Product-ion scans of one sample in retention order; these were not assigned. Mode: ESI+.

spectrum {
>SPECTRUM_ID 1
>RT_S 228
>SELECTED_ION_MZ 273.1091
m/z | RelativeIntensity
:-: | :-:
135.0768 | 100
271.1893 | 97
157.0894 | 86
221.1380 | 78
231.1308 | 78
141.1632 | 75
253.1920 | 75
162.0633 | 73
253.1097 | 73
138.0927 | 71
271.1598 | 70
161.1325 | 68
211.0942 | 67
174.0538 | 65
}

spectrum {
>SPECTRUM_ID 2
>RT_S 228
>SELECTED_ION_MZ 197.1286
m/z | RelativeIntensity
:-: | :-:
161.1298 | 100
179.1417 | 45
95.0856 | 22
119.0845 | 18
137.1334 | 17
105.0680 | 14
135.1188 | 13
113.0581 | 12
137.0970 | 12
121.1000 | 11
123.0795 | 10
151.1451 | 9
180.1462 | 9
109.0648 | 8
}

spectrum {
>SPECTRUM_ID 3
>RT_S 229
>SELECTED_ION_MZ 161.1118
m/z | RelativeIntensity
:-: | :-:
119.0845 | 100
105.0676 | 83
133.0998 | 60
128.9459 | 23
117.0683 | 22
90.0223 | 19
146.1110 | 18
133.0494 | 17
148.0559 | 17
124.0453 | 15
139.9836 | 14
102.0450 | 14
132.0850 | 14
136.0620 | 14
}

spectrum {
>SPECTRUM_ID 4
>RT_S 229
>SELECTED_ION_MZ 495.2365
m/z | RelativeIntensity
:-: | :-:
235.1000 | 100
267.1258 | 93
285.1360 | 69
253.1103 | 56
273.1442 | 33
271.1202 | 32
268.1313 | 32
481.3033 | 27
303.1488 | 25
203.1143 | 24
393.1376 | 21
268.0659 | 20
203.0689 | 20
254.1268 | 20
}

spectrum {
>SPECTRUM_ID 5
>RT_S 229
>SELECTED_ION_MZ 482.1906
m/z | RelativeIntensity
:-: | :-:
251.1609 | 100
252.1664 | 52
253.1720 | 16
416.1815 | 13
137.0634 | 12
211.9710 | 11
219.1296 | 11
480.3206 | 10
56.9640 | 10
358.2453 | 10
480.2515 | 10
248.0985 | 10
237.1344 | 9
350.2985 | 9
}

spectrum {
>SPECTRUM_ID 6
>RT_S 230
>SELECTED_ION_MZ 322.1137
m/z | RelativeIntensity
:-: | :-:
269.0788 | 100
251.0741 | 92
301.1060 | 92
283.0934 | 91
231.1065 | 56
312.1582 | 55
241.1249 | 55
224.0679 | 52
284.2559 | 51
262.1504 | 50
160.0306 | 46
284.1050 | 45
116.9671 | 44
295.1979 | 44
}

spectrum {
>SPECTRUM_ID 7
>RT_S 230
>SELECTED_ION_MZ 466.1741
m/z | RelativeIntensity
:-: | :-:
251.1607 | 100
464.2451 | 72
382.1751 | 34
463.2483 | 26
237.1435 | 23
384.1709 | 20
300.1599 | 17
273.1390 | 17
146.0725 | 15
366.0527 | 15
147.1277 | 15
235.0974 | 15
387.2579 | 14
378.0880 | 14
}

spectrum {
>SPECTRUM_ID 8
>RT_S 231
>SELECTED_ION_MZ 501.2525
m/z | RelativeIntensity
:-: | :-:
273.1430 | 100
498.2822 | 23
274.1464 | 21
499.2861 | 18
241.1167 | 4
481.3107 | 4
275.1527 | 3
417.2553 | 3
154.0888 | 3
272.1370 | 3
221.1587 | 3
421.2545 | 3
469.2917 | 3
210.1470 | 3
}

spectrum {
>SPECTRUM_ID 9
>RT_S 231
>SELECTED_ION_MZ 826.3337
m/z | RelativeIntensity
:-: | :-:
274.1415 | 100
275.1440 | 46
553.2941 | 21
273.1428 | 17
554.2931 | 11
491.0525 | 9
554.3259 | 9
206.0800 | 8
358.1248 | 8
482.3045 | 8
369.2306 | 7
268.1310 | 7
358.9649 | 7
291.1574 | 7
}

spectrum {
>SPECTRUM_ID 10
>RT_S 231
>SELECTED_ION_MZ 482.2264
m/z | RelativeIntensity
:-: | :-:
251.1594 | 100
252.1628 | 37
480.2343 | 10
253.1713 | 7
480.2665 | 7
479.2270 | 5
444.2745 | 5
229.0995 | 4
267.1322 | 4
139.0084 | 4
251.0847 | 4
457.0894 | 4
178.1613 | 4
286.1376 | 4
}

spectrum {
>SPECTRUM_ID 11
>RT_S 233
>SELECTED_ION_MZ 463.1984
m/z | RelativeIntensity
:-: | :-:
172.0338 | 100
382.1701 | 91
186.0512 | 83
274.1786 | 69
356.2085 | 68
212.0754 | 51
384.1306 | 39
251.1589 | 38
461.2424 | 38
250.1035 | 36
357.2053 | 35
173.0426 | 34
383.2007 | 34
180.1401 | 31
}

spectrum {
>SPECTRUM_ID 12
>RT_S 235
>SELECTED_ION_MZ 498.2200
m/z | RelativeIntensity
:-: | :-:
496.2708 | 100
496.2209 | 89
495.2469 | 31
255.1686 | 28
289.1143 | 27
456.3078 | 25
152.9845 | 24
192.0930 | 24
205.1671 | 24
221.0052 | 24
253.1385 | 24
392.1723 | 24
193.0511 | 23
287.2194 | 23
}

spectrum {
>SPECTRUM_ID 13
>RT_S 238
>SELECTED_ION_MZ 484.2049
m/z | RelativeIntensity
:-: | :-:
482.2822 | 100
318.1454 | 23
227.1043 | 16
252.1706 | 16
225.1147 | 16
309.0586 | 16
370.8959 | 16
350.3062 | 15
240.1251 | 15
259.1343 | 14
223.8984 | 13
237.1682 | 13
403.2490 | 13
407.2155 | 13
}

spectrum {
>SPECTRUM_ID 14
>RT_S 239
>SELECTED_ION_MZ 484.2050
m/z | RelativeIntensity
:-: | :-:
482.2871 | 100
482.2476 | 53
481.2209 | 22
281.1151 | 21
315.9138 | 21
430.4482 | 21
239.1058 | 20
309.8358 | 17
453.1214 | 17
286.9800 | 16
335.0406 | 16
396.3362 | 16
421.6595 | 16
264.1584 | 15
}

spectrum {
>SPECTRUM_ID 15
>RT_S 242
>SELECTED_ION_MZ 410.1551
m/z | RelativeIntensity
:-: | :-:
408.2001 | 100
376.2519 | 42
407.2159 | 38
222.1486 | 31
241.2058 | 28
320.6529 | 28
252.8318 | 28
331.1988 | 28
173.0938 | 27
213.1202 | 27
307.8361 | 27
159.0986 | 27
177.0903 | 26
408.2527 | 26
}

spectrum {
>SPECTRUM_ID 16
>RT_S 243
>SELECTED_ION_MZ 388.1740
m/z | RelativeIntensity
:-: | :-:
166.1225 | 100
184.1318 | 57
212.1649 | 54
167.1058 | 46
296.1752 | 29
121.1009 | 28
352.2514 | 25
262.2122 | 21
213.1466 | 17
342.1826 | 16
260.1960 | 16
299.1803 | 16
123.0798 | 14
306.2069 | 14
}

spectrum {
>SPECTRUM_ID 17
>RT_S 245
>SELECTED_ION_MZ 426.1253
m/z | RelativeIntensity
:-: | :-:
349.2286 | 100
288.9126 | 90
139.0719 | 82
365.1705 | 80
199.0995 | 76
154.1335 | 75
218.1687 | 75
239.0319 | 75
406.1965 | 72
187.1476 | 69
343.9193 | 66
367.2165 | 65
423.2175 | 65
147.1255 | 63
}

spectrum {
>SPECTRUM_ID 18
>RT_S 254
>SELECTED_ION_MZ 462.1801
m/z | RelativeIntensity
:-: | :-:
460.2199 | 100
}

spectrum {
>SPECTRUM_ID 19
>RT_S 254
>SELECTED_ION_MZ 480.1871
m/z | RelativeIntensity
:-: | :-:
278.2096 | 100
478.2119 | 64
225.0259 | 52
441.2985 | 36
148.0756 | 29
149.0627 | 25
343.1047 | 24
413.2125 | 22
273.0771 | 21
402.8314 | 21
279.2130 | 20
253.0279 | 20
343.1968 | 20
225.2046 | 19
}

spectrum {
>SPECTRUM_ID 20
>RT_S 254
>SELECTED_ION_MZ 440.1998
m/z | RelativeIntensity
:-: | :-:
176.1065 | 100
159.0792 | 51
354.2428 | 32
177.1096 | 25
386.2662 | 24
392.2174 | 24
390.2216 | 21
355.2449 | 20
195.0576 | 19
131.0867 | 19
422.2397 | 18
208.1704 | 13
177.0844 | 11
387.2686 | 10
}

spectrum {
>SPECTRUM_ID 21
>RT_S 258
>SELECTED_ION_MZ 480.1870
m/z | RelativeIntensity
:-: | :-:
278.2081 | 100
478.2128 | 86
279.2121 | 21
225.0282 | 19
149.0599 | 9
475.3167 | 9
348.0565 | 9
428.9585 | 9
430.8397 | 8
139.0764 | 8
429.3377 | 8
147.1253 | 8
229.1868 | 8
307.1061 | 8
}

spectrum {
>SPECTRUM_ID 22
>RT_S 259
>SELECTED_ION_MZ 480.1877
m/z | RelativeIntensity
:-: | :-:
278.2079 | 100
478.2247 | 15
279.2130 | 13
225.0268 | 9
478.2805 | 4
228.0377 | 3
135.0051 | 3
226.0291 | 3
279.3495 | 3
414.4260 | 3
353.1831 | 3
332.0641 | 3
456.6643 | 2
155.1577 | 2
}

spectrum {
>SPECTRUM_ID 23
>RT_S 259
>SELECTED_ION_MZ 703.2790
m/z | RelativeIntensity
:-: | :-:
632.3297 | 100
366.1419 | 88
367.1505 | 53
489.2700 | 42
631.3143 | 38
450.1977 | 37
382.1341 | 36
278.2068 | 33
390.1864 | 29
438.1964 | 28
295.0964 | 27
350.1683 | 24
439.1970 | 22
132.9852 | 22
}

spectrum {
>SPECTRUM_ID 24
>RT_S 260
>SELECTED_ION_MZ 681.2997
m/z | RelativeIntensity
:-: | :-:
248.1638 | 100
220.1673 | 80
266.1718 | 55
653.4057 | 45
187.1056 | 44
348.2146 | 44
485.3062 | 37
327.1704 | 30
289.1490 | 29
452.2784 | 28
406.2705 | 27
594.2485 | 27
495.2782 | 26
654.3847 | 26
}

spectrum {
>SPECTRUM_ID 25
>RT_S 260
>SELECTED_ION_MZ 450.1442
m/z | RelativeIntensity
:-: | :-:
79.0605 | 100
352.0996 | 98
197.0551 | 93
238.9149 | 89
400.0481 | 89
363.1237 | 88
448.1748 | 84
320.1714 | 81
398.2235 | 81
172.0689 | 79
180.1080 | 77
425.8819 | 77
431.2150 | 77
213.0181 | 74
}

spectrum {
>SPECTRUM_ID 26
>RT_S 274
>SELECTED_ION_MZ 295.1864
m/z | RelativeIntensity
:-: | :-:
160.1324 | 100
277.2129 | 73
293.2074 | 66
293.2383 | 61
135.1184 | 55
259.2431 | 45
165.1656 | 42
211.9815 | 42
119.9948 | 41
260.9984 | 40
292.0612 | 40
237.8826 | 39
131.0853 | 38
109.0991 | 37
}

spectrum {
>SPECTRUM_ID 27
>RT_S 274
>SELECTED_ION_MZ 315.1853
m/z | RelativeIntensity
:-: | :-:
157.9909 | 100
142.9917 | 84
240.1003 | 79
238.9302 | 73
313.2595 | 73
230.9584 | 71
162.9764 | 68
248.8889 | 64
297.1840 | 64
313.2019 | 61
}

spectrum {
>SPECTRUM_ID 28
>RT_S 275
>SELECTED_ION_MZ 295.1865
m/z | RelativeIntensity
:-: | :-:
160.1333 | 100
293.2416 | 52
277.2191 | 28
158.9650 | 27
109.1031 | 21
265.7803 | 20
237.2352 | 20
226.1753 | 19
275.2176 | 19
230.7737 | 18
214.9124 | 17
219.1067 | 16
243.2090 | 16
141.1243 | 15
}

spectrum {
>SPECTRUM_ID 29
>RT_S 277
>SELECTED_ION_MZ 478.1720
m/z | RelativeIntensity
:-: | :-:
278.2062 | 100
135.1130 | 59
382.1696 | 59
476.2492 | 48
225.0294 | 46
440.2714 | 44
416.1083 | 40
475.2862 | 40
341.6753 | 36
342.1757 | 35
475.1971 | 35
116.0393 | 34
458.2786 | 34
437.2065 | 33
}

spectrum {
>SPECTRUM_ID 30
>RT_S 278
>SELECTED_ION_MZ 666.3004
m/z | RelativeIntensity
:-: | :-:
546.3216 | 100
547.3311 | 100
608.3880 | 66
330.9376 | 63
297.8363 | 62
372.2152 | 61
107.9654 | 59
186.1092 | 58
533.7726 | 58
630.8278 | 58
637.3612 | 58
324.1356 | 57
550.2023 | 56
450.2371 | 54
}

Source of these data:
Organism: Cyanobacteria
Instrument: maXis
Preparation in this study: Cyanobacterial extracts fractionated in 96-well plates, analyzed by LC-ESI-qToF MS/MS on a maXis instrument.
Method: LC-ESI-qToF MS/MS, maXis
Study: Cyanobacteria
